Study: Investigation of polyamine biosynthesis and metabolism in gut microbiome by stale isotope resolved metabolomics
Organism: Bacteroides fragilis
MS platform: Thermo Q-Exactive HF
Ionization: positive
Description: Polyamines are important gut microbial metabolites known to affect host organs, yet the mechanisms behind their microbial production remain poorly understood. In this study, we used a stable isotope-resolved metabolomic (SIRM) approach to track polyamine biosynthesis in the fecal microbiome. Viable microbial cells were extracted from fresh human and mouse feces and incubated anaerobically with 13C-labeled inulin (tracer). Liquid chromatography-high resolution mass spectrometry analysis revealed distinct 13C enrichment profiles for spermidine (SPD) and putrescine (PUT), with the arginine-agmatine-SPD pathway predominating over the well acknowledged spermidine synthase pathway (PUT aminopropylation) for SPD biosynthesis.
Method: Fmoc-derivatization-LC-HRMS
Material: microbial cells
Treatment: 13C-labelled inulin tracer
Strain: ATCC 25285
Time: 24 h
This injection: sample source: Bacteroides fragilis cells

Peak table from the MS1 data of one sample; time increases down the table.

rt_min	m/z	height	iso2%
8.07	204.0084	1.8e6	-
8.07	536.1888	1.0e6	-
8.07	84.9603	8.9e5	-
8.08	482.2108	3.4e6	-
8.08	223.0637	2.8e6	-
8.08	508.6495	1.4e6	-
8.08	647.1969	8.5e5	-
8.09	412.3209	2.5e6	-
8.09	200.5569	2.1e6	-
8.09	358.6358	1.1e6	-
8.09	413.3242	1.1e6	-
8.10	537.6521	4.6e6	-
8.10	191.5516	3.6e6	-
8.10	497.1229	3.3e6	-
8.10	705.2018	2.3e6	-
8.10	414.1125	2.2e6	-
8.10	483.1339	1.1e6	-
8.11	212.0650	3.0e6	-
8.11	111.0394	2.4e6	-
8.11	396.1023	2.0e6	-
8.11	195.0710	1.8e6	-
8.11	183.0441	1.5e6	-
8.11	331.0963	1.4e6	-
8.11	386.1179	1.3e6	-
8.11	179.2214	1.0e6	-
8.12	102.0342	2.5e6	-
8.12	154.9903	1.1e6	-
8.12	300.3077	8.0e5	-
8.13	719.1906	2.5e6	-
8.13	681.2438	1.3e6	-
8.13	703.2147	8.2e5	-
8.14	522.6648	7.7e6	-
8.14	655.4779	2.9e6	21
8.14	225.1962	1.6e6	-
8.14	467.1491	1.6e6	-
8.14	434.1712	1.6e6	-
8.14	493.6620	1.6e6	-
8.14	411.1128	9.1e5	-
8.15	502.2051	1.3e6	-
8.15	521.2018	1.1e6	-
